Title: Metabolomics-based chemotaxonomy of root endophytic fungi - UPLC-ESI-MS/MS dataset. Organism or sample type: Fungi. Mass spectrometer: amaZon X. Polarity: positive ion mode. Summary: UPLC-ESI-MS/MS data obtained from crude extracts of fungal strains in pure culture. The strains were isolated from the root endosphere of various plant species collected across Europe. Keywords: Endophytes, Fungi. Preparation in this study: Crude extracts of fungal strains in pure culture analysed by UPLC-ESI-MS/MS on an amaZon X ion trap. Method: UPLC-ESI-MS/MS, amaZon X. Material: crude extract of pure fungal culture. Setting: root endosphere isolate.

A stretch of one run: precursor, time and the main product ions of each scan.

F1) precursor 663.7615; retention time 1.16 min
(452.866, 94)
(495.120, 183)
(496.131, 194)
(529.990, 97)
(551.160, 697)
(552.165, 169)
(607.326, 999)
(607.791, 127)
(608.346, 390)
(609.397, 139)

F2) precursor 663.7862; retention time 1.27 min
(333.846, 58)
(495.146, 214)
(526.055, 41)
(551.198, 999)
(552.226, 335)
(569.491, 91)
(606.433, 120)
(607.294, 785)
(608.196, 96)
(611.803, 74)

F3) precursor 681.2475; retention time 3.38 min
(456.991, 683)
(467.928, 666)
(477.678, 887)
(526.866, 694)
(559.616, 568)
(562.100, 999)
(569.241, 476)
(616.930, 539)
(633.002, 729)
(661.084, 583)

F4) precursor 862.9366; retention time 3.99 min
(426.933, 15)
(440.971, 322)
(441.949, 196)
(442.279, 22)
(442.943, 999)
(486.932, 12)
(594.997, 13)
(758.586, 13)
(843.150, 14)
(856.833, 15)

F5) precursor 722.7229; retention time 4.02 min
(397.282, 84)
(414.171, 428)
(415.153, 100)
(542.960, 73)
(576.268, 999)
(577.208, 192)
(702.034, 83)
(704.430, 112)
(705.402, 127)
(720.459, 85)

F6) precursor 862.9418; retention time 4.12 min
(438.991, 360)
(547.887, 736)
(561.772, 455)
(625.929, 515)
(773.242, 370)
(813.647, 572)
(840.866, 490)
(843.927, 966)
(845.183, 999)
(859.211, 651)

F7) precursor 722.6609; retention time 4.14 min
(293.084, 89)
(339.053, 71)
(414.092, 171)
(576.198, 999)
(576.376, 296)
(577.341, 214)
(578.246, 113)
(635.273, 116)
(703.264, 85)
(720.477, 71)

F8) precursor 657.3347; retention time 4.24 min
(485.942, 151)
(486.978, 94)
(504.053, 113)
(621.146, 130)
(621.453, 38)
(622.102, 85)
(637.190, 34)
(639.127, 999)
(640.122, 292)
(640.355, 88)

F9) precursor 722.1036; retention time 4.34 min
(394.048, 57)
(412.170, 452)
(413.172, 130)
(574.310, 999)
(575.293, 542)
(576.271, 274)
(577.230, 51)
(704.415, 685)
(705.450, 312)
(720.415, 976)

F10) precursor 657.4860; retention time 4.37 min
(440.964, 175)
(441.928, 146)
(502.950, 135)
(575.116, 136)
(610.238, 165)
(638.159, 334)
(639.116, 999)
(640.013, 272)
(640.402, 187)
(641.351, 191)

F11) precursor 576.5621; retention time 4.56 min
(398.228, 172)
(412.176, 321)
(412.889, 217)
(441.990, 175)
(460.897, 144)
(513.161, 947)
(514.171, 202)
(558.219, 999)
(560.280, 955)
(574.223, 449)

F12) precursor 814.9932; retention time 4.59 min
(457.133, 353)
(475.138, 471)
(570.246, 442)
(571.425, 257)
(588.281, 578)
(606.336, 390)
(701.467, 999)
(702.419, 287)
(796.574, 804)
(797.578, 434)

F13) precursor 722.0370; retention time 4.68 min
(396.094, 72)
(412.076, 69)
(414.157, 300)
(574.229, 106)
(574.534, 67)
(576.279, 999)
(577.126, 93)
(577.342, 137)
(704.394, 171)
(720.280, 52)

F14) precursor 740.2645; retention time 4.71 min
(414.127, 32)
(432.163, 316)
(433.228, 67)
(594.337, 999)
(595.305, 264)
(720.456, 121)
(721.322, 50)
(721.477, 25)
(722.492, 20)
(738.555, 37)

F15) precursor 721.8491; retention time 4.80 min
(394.087, 139)
(412.116, 509)
(413.173, 180)
(414.118, 369)
(574.263, 880)
(575.273, 343)
(576.261, 999)
(577.313, 256)
(704.401, 469)
(705.459, 254)

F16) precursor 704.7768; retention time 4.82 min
(378.182, 149)
(396.150, 296)
(397.298, 56)
(423.983, 56)
(557.209, 54)
(558.288, 999)
(559.443, 224)
(560.348, 56)
(620.116, 46)
(656.334, 43)

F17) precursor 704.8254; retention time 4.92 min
(232.834, 123)
(396.243, 118)
(398.804, 129)
(558.311, 999)
(559.206, 209)
(560.289, 208)
(591.211, 207)
(687.274, 161)
(702.352, 151)
(704.830, 119)

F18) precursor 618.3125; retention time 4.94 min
(297.915, 771)
(450.117, 371)
(480.991, 999)
(485.991, 331)
(551.054, 195)
(598.117, 376)
(598.527, 236)
(599.043, 360)
(601.241, 242)
(616.303, 206)

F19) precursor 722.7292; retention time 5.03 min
(378.153, 853)
(379.123, 160)
(396.148, 238)
(414.042, 140)
(576.294, 411)
(577.247, 163)
(578.353, 118)
(704.401, 999)
(705.401, 395)
(706.367, 59)

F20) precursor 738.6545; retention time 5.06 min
(430.062, 766)
(430.966, 256)
(592.240, 999)
(593.258, 476)
(594.297, 260)
(704.384, 905)
(705.424, 275)
(706.430, 265)
(721.359, 462)
(736.430, 397)

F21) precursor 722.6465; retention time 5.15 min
(378.100, 220)
(396.134, 183)
(398.089, 244)
(414.135, 407)
(560.246, 467)
(561.281, 199)
(576.315, 592)
(704.417, 999)
(705.376, 425)
(720.419, 285)

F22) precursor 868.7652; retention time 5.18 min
(380.168, 51)
(398.168, 181)
(399.163, 57)
(560.274, 313)
(561.265, 83)
(706.423, 999)
(707.408, 416)
(708.393, 83)
(722.391, 296)
(723.368, 120)

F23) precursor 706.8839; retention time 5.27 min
(366.106, 26)
(367.166, 13)
(380.091, 38)
(398.161, 369)
(399.211, 91)
(426.157, 10)
(528.336, 11)
(560.301, 999)
(561.275, 386)
(562.273, 49)

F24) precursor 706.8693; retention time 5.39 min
(366.148, 20)
(367.231, 12)
(380.191, 37)
(398.155, 293)
(399.160, 94)
(560.301, 999)
(561.289, 323)
(562.279, 46)
(704.363, 24)
(704.545, 15)

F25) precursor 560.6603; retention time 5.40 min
(183.038, 16)
(253.020, 10)
(366.159, 14)
(380.168, 117)
(381.176, 22)
(398.158, 999)
(399.174, 240)
(400.163, 31)

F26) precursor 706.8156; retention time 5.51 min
(366.133, 18)
(380.147, 63)
(381.142, 23)
(398.166, 282)
(399.152, 55)
(400.137, 14)
(560.305, 999)
(561.292, 350)
(562.280, 55)
(704.338, 18)

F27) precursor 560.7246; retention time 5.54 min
(171.055, 13)
(338.147, 14)
(366.098, 22)
(380.165, 111)
(398.166, 999)
(399.156, 280)
(400.159, 29)

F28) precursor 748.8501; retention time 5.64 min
(398.152, 267)
(426.150, 237)
(560.268, 580)
(561.339, 242)
(588.333, 999)
(589.280, 383)
(602.335, 279)
(603.320, 182)
(688.409, 565)
(689.403, 132)

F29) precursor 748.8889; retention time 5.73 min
(398.121, 307)
(399.176, 205)
(426.095, 204)
(560.303, 594)
(561.271, 244)
(588.329, 999)
(589.255, 288)
(602.283, 274)
(603.221, 161)
(688.406, 418)

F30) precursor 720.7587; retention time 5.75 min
(364.903, 251)
(378.817, 164)
(412.160, 315)
(413.207, 66)
(574.320, 999)
(575.300, 303)
(576.294, 59)
(688.461, 60)
(704.251, 103)
(718.465, 151)

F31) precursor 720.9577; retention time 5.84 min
(412.193, 578)
(413.125, 249)
(559.241, 164)
(560.288, 166)
(574.326, 999)
(575.352, 518)
(690.357, 675)
(701.098, 141)
(704.414, 611)
(718.299, 216)

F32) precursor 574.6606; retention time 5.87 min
(213.021, 225)
(398.036, 216)
(398.368, 311)
(427.084, 285)
(528.059, 272)
(544.168, 595)
(554.287, 288)
(555.157, 999)
(555.959, 524)
(557.105, 547)

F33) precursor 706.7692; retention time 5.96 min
(366.200, 25)
(380.105, 59)
(381.228, 19)
(398.157, 322)
(399.148, 160)
(560.306, 999)
(561.254, 437)
(562.309, 70)
(563.978, 21)
(607.370, 30)

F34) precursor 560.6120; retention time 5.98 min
(366.145, 97)
(380.234, 87)
(396.820, 185)
(398.167, 999)
(399.244, 245)
(433.013, 92)
(532.034, 347)
(541.141, 256)
(542.152, 102)
(542.974, 127)

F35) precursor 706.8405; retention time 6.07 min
(367.242, 39)
(380.099, 51)
(381.208, 42)
(384.116, 25)
(398.156, 275)
(399.144, 110)
(512.397, 22)
(560.274, 999)
(561.299, 347)
(562.355, 62)

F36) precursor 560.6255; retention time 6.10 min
(178.959, 72)
(380.104, 109)
(395.935, 178)
(396.949, 178)
(398.114, 999)
(399.247, 105)
(412.101, 72)
(462.991, 76)
(532.065, 81)
(541.023, 62)

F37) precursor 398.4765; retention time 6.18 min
(145.084, 354)
(157.010, 999)
(158.960, 580)
(182.990, 732)
(198.991, 362)
(225.068, 347)
(253.089, 424)
(326.183, 350)
(382.080, 702)
(383.074, 425)

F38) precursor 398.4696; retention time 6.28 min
(126.070, 517)
(142.003, 394)
(145.055, 424)
(157.048, 999)
(159.123, 534)
(197.008, 463)
(253.073, 559)
(327.149, 983)
(380.127, 505)
(382.118, 817)

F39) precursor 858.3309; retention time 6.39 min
(352.928, 188)
(398.181, 999)
(488.024, 130)
(685.959, 159)
(698.870, 153)
(721.898, 128)
(778.155, 258)
(793.357, 205)
(821.205, 123)
(856.478, 138)

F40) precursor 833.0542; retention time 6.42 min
(398.216, 999)
(399.136, 213)
(415.963, 212)
(706.416, 336)
(790.929, 189)
(795.216, 215)
(813.021, 175)
(813.295, 202)
(816.244, 221)
(830.391, 181)

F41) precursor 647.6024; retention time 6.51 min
(557.254, 249)
(575.205, 69)
(585.196, 134)
(586.288, 77)
(601.252, 224)
(603.295, 999)
(604.247, 253)
(619.292, 116)
(629.281, 671)
(630.304, 137)

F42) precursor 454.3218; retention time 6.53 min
(170.982, 85)
(279.061, 999)
(279.907, 103)
(285.180, 66)
(304.835, 94)
(311.143, 83)
(322.116, 105)
(337.039, 108)
(382.070, 228)
(391.897, 71)

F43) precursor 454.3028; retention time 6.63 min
(269.022, 288)
(278.868, 999)
(279.054, 330)
(312.147, 257)
(338.112, 124)
(341.979, 202)
(381.772, 153)
(381.964, 102)
(410.085, 117)
(435.990, 110)

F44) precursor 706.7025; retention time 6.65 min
(258.866, 48)
(364.243, 43)
(398.170, 247)
(399.025, 54)
(426.111, 38)
(539.741, 40)
(560.283, 999)
(561.264, 344)
(562.301, 65)
(656.149, 38)

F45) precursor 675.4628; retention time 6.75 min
(338.963, 129)
(401.984, 232)
(585.291, 136)
(614.208, 139)
(631.275, 774)
(632.290, 341)
(639.247, 114)
(647.347, 122)
(657.316, 999)
(658.334, 331)

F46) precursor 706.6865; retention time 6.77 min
(380.166, 75)
(398.157, 328)
(399.221, 60)
(560.271, 999)
(561.299, 356)
(562.351, 117)
(624.960, 57)
(654.682, 79)
(672.306, 66)
(688.163, 73)

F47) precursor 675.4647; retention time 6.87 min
(519.224, 77)
(585.203, 280)
(629.291, 155)
(631.307, 999)
(632.238, 419)
(633.401, 100)
(647.298, 205)
(657.275, 675)
(658.303, 92)
(658.608, 77)

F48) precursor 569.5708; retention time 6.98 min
(353.083, 151)
(354.016, 15)
(509.152, 999)
(510.125, 321)
(510.399, 13)
(511.109, 37)

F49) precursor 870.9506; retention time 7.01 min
(380.245, 175)
(398.103, 242)
(494.094, 391)
(558.230, 135)
(706.358, 999)
(706.572, 218)
(707.310, 762)
(708.329, 175)
(851.291, 148)
(852.441, 195)

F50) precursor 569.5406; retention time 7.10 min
(353.116, 173)
(366.866, 360)
(406.834, 168)
(452.929, 271)
(509.169, 999)
(510.210, 515)
(511.096, 366)
(540.397, 192)
(552.147, 202)
(567.865, 196)

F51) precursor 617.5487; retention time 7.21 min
(181.008, 121)
(209.057, 211)
(294.052, 89)
(322.013, 999)
(323.063, 138)
(393.063, 278)
(409.013, 100)
(421.055, 871)
(421.827, 112)
(504.152, 87)

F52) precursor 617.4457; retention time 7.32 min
(326.991, 436)
(392.309, 397)
(409.149, 407)
(421.024, 999)
(508.991, 569)
(528.867, 401)
(543.741, 383)
(582.089, 339)
(586.116, 362)
(598.052, 643)

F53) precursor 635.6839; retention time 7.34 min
(421.142, 249)
(493.282, 120)
(512.022, 226)
(540.115, 160)
(547.992, 144)
(554.209, 185)
(593.087, 127)
(593.977, 147)
(617.256, 999)
(618.209, 596)

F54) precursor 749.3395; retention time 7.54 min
(386.087, 675)
(579.102, 333)
(582.470, 319)
(704.086, 334)
(709.327, 338)
(713.184, 477)
(728.960, 445)
(729.322, 561)
(730.421, 999)
(731.161, 832)

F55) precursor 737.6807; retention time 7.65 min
(271.123, 221)
(393.136, 491)
(411.077, 704)
(429.054, 999)
(430.086, 220)
(591.262, 749)
(592.212, 201)
(717.186, 232)
(717.384, 224)
(718.217, 321)

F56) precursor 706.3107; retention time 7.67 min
(322.067, 735)
(363.923, 403)
(369.079, 362)
(373.022, 275)
(398.197, 675)
(560.297, 999)
(561.362, 252)
(563.272, 300)
(676.866, 460)
(688.260, 497)

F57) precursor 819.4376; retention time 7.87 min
(404.860, 160)
(405.069, 66)
(436.989, 999)
(438.008, 141)
(537.053, 58)
(708.460, 60)
(751.272, 102)
(799.266, 68)
(800.312, 60)
(801.066, 79)

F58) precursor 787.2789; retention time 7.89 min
(404.798, 999)
(405.838, 262)
(475.084, 93)
(608.138, 145)
(613.985, 114)
(742.178, 107)
(767.449, 196)
(768.025, 146)
(770.394, 135)
(771.147, 97)

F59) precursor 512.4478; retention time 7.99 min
(236.005, 155)
(244.928, 77)
(347.865, 76)
(450.303, 65)
(487.084, 87)
(492.305, 100)
(494.191, 999)
(495.099, 199)
(495.382, 82)
(497.429, 65)

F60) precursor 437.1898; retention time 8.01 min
(133.019, 42)
(160.995, 122)
(168.835, 53)
(277.113, 176)
(302.940, 999)
(303.971, 97)
(305.022, 47)
(319.329, 37)
(381.210, 34)
(418.942, 34)

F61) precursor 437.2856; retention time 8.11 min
(158.959, 86)
(161.011, 281)
(242.989, 38)
(272.912, 83)
(277.084, 40)
(302.084, 75)
(302.913, 999)
(303.809, 261)
(361.115, 93)
(377.053, 74)

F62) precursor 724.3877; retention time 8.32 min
(292.098, 650)
(310.100, 999)
(436.941, 372)
(558.937, 240)
(624.084, 273)
(678.103, 353)
(681.003, 349)
(704.163, 320)
(704.413, 256)
(705.166, 261)

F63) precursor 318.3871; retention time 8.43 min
(121.042, 84)
(264.114, 126)
(265.084, 438)
(282.022, 576)
(282.293, 397)
(283.042, 32)
(298.366, 426)
(300.113, 999)

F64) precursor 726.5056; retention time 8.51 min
(259.102, 70)
(294.145, 999)
(310.115, 42)
(312.156, 964)
(313.148, 215)
(314.212, 58)
(394.866, 31)
(428.073, 40)
(653.710, 40)
(702.178, 31)

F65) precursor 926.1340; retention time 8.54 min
(510.004, 117)
(593.375, 122)
(654.315, 215)
(845.571, 181)
(847.597, 999)
(848.554, 352)
(865.608, 469)
(866.720, 256)
(867.591, 117)
(881.566, 128)

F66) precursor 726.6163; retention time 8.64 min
(241.959, 467)
(293.938, 899)
(312.091, 999)
(312.323, 934)
(429.053, 461)
(529.084, 488)
(573.022, 646)
(616.273, 449)
(706.431, 478)
(708.809, 493)

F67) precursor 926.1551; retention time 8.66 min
(531.974, 871)
(549.866, 777)
(567.991, 772)
(684.292, 801)
(847.625, 907)
(848.619, 809)
(879.073, 693)
(906.436, 999)
(907.737, 734)
(908.287, 765)

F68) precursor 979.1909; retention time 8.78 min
(802.647, 22)
(820.582, 166)
(820.734, 23)
(821.630, 62)
(896.694, 11)
(898.655, 999)
(899.590, 366)

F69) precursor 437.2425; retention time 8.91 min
(156.897, 333)
(294.928, 275)
(302.952, 999)
(376.928, 435)
(378.000, 328)
(400.178, 260)
(418.240, 325)
(419.119, 954)
(420.152, 388)
(420.897, 340)

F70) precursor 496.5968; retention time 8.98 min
(200.016, 11)
(236.027, 114)
(478.216, 999)
(479.183, 275)
(480.156, 32)

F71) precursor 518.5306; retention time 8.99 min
(415.088, 393)
(416.121, 82)
(431.078, 999)
(432.074, 267)
(433.079, 23)
(459.105, 50)

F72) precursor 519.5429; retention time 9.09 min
(183.966, 999)
(415.055, 75)
(415.194, 29)
(416.052, 20)
(417.090, 21)
(431.058, 347)
(431.955, 39)
(459.886, 19)
(500.171, 25)
(502.202, 819)

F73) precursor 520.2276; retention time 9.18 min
(183.994, 185)
(415.062, 293)
(416.099, 45)
(431.092, 999)
(432.045, 193)
(433.098, 52)
(459.150, 135)
(460.077, 78)
(502.167, 441)
(503.136, 116)

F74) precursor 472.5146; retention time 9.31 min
(142.147, 49)
(216.102, 266)
(229.053, 45)
(235.948, 104)
(378.235, 54)
(393.053, 54)
(440.053, 60)
(454.219, 999)
(454.934, 120)
(455.152, 279)

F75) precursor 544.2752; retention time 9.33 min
(226.998, 28)
(249.044, 25)
(251.074, 70)
(269.100, 84)
(375.134, 193)
(376.135, 37)
(393.118, 999)
(394.095, 106)
(411.126, 81)
(526.198, 162)

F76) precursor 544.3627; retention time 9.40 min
(251.045, 55)
(269.089, 145)
(365.139, 45)
(375.140, 165)
(391.159, 65)
(393.108, 999)
(394.140, 181)
(411.100, 191)
(526.191, 189)
(527.176, 44)

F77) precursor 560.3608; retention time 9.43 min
(352.986, 169)
(391.071, 982)
(392.068, 644)
(409.061, 270)
(410.102, 102)
(427.081, 225)
(524.159, 131)
(540.111, 96)
(542.212, 999)
(543.244, 336)

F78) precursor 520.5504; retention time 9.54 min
(417.130, 363)
(418.145, 71)
(433.130, 999)
(434.097, 289)
(435.104, 21)
(461.143, 35)
(462.018, 11)

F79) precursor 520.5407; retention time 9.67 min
(417.137, 370)
(418.171, 110)
(431.045, 18)
(433.102, 999)
(434.072, 283)
(460.077, 27)
(461.168, 43)
(462.140, 18)
(501.239, 46)
(502.218, 31)

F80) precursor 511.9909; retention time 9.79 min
(203.084, 101)
(245.240, 67)
(281.115, 61)
(350.866, 63)
(373.116, 60)
(377.104, 999)
(378.134, 456)
(379.048, 356)
(380.194, 77)
(444.835, 73)

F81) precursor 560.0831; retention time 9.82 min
(197.006, 238)
(207.032, 135)
(247.092, 234)
(303.154, 137)
(377.134, 999)
(378.216, 279)
(395.043, 205)
(513.318, 159)
(524.054, 139)
(542.263, 153)

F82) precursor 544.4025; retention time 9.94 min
(267.033, 437)
(285.029, 463)
(393.084, 522)
(402.076, 238)
(408.756, 258)
(409.154, 999)
(410.092, 351)
(524.293, 270)
(526.206, 987)
(527.128, 356)

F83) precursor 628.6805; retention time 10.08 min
(270.063, 356)
(280.954, 320)
(306.027, 97)
(320.035, 136)
(362.069, 125)
(377.070, 290)
(444.176, 96)
(560.267, 999)
(561.267, 356)
(611.347, 102)

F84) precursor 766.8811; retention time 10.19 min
(221.019, 39)
(247.081, 50)
(291.091, 139)
(308.967, 46)
(335.022, 90)
(485.138, 46)
(623.263, 43)
(705.324, 48)
(749.426, 999)
(750.422, 288)

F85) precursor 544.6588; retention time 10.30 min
(173.075, 39)
(175.018, 72)
(191.144, 39)
(269.066, 96)
(377.138, 999)
(378.088, 141)
(393.187, 195)
(403.039, 50)
(411.081, 138)
(529.203, 88)

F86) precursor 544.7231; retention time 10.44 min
(172.987, 119)
(211.959, 126)
(290.976, 106)
(335.110, 124)
(377.157, 999)
(393.107, 155)
(402.994, 200)
(411.122, 141)
(527.289, 109)
(529.086, 421)

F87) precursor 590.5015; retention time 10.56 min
(279.115, 101)
(290.985, 314)
(335.052, 137)
(432.334, 154)
(447.046, 165)
(485.210, 192)
(571.242, 115)
(573.249, 999)
(573.350, 174)
(574.265, 101)

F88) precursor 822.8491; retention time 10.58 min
(563.174, 46)
(591.167, 66)
(661.242, 108)
(716.271, 76)
(717.316, 74)
(794.333, 52)
(803.475, 42)
(804.365, 999)
(805.381, 529)
(806.391, 183)

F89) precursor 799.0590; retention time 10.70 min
(380.233, 235)
(398.150, 755)
(399.146, 270)
(440.095, 116)
(494.045, 187)
(507.105, 190)
(542.271, 999)
(543.286, 387)
(744.451, 116)
(796.603, 146)

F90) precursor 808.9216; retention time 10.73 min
(509.044, 116)
(510.066, 143)
(511.052, 18)
(547.173, 17)
(577.071, 18)
(647.282, 999)
(648.225, 390)
(649.290, 56)
(790.481, 27)
(791.449, 24)

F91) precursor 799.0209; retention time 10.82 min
(395.040, 360)
(398.145, 516)
(500.065, 537)
(507.181, 583)
(542.175, 554)
(738.414, 452)
(778.372, 307)
(779.272, 656)
(780.478, 417)
(796.509, 999)

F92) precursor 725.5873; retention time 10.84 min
(379.115, 58)
(405.142, 350)
(417.207, 52)
(423.133, 635)
(435.117, 999)
(453.125, 507)
(677.349, 199)
(694.586, 69)
(695.374, 857)
(707.448, 159)

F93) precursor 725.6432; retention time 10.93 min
(405.098, 279)
(423.122, 629)
(435.096, 999)
(436.167, 99)
(453.097, 499)
(677.276, 108)
(695.015, 167)
(695.399, 892)
(696.402, 242)
(707.051, 120)

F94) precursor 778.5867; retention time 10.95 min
(355.971, 410)
(356.957, 117)
(384.074, 205)
(384.976, 111)
(517.065, 164)
(518.120, 69)
(545.072, 138)
(617.177, 999)
(618.155, 181)
(619.212, 63)

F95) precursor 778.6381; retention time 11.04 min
(355.941, 745)
(411.011, 683)
(517.092, 379)
(571.335, 417)
(617.282, 999)
(618.206, 627)
(665.314, 446)
(759.285, 453)
(760.321, 523)
(761.393, 479)

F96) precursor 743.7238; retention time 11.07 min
(423.157, 243)
(435.136, 541)
(453.154, 238)
(469.206, 263)
(603.494, 828)
(694.925, 241)
(695.393, 999)
(724.358, 220)
(725.412, 266)
(726.101, 281)

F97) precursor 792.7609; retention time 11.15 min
(265.979, 134)
(369.989, 407)
(384.002, 636)
(531.102, 858)
(532.103, 336)
(559.128, 678)
(560.114, 190)
(631.230, 999)
(632.269, 235)
(645.218, 420)

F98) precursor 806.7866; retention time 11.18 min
(266.001, 160)
(283.986, 77)
(383.995, 937)
(384.973, 238)
(545.128, 393)
(546.141, 104)
(645.261, 999)
(646.252, 302)
(647.238, 68)
(786.384, 63)

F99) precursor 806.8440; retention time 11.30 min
(266.007, 111)
(383.987, 784)
(384.984, 192)
(401.987, 55)
(545.187, 398)
(546.180, 75)
(645.279, 999)
(646.243, 242)
(647.253, 54)
(786.375, 86)

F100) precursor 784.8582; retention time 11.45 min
(234.025, 95)
(244.005, 503)
(245.008, 114)
(262.018, 999)
(262.968, 112)
(361.989, 118)
(523.105, 247)
(541.052, 194)
(623.204, 84)
(756.354, 136)
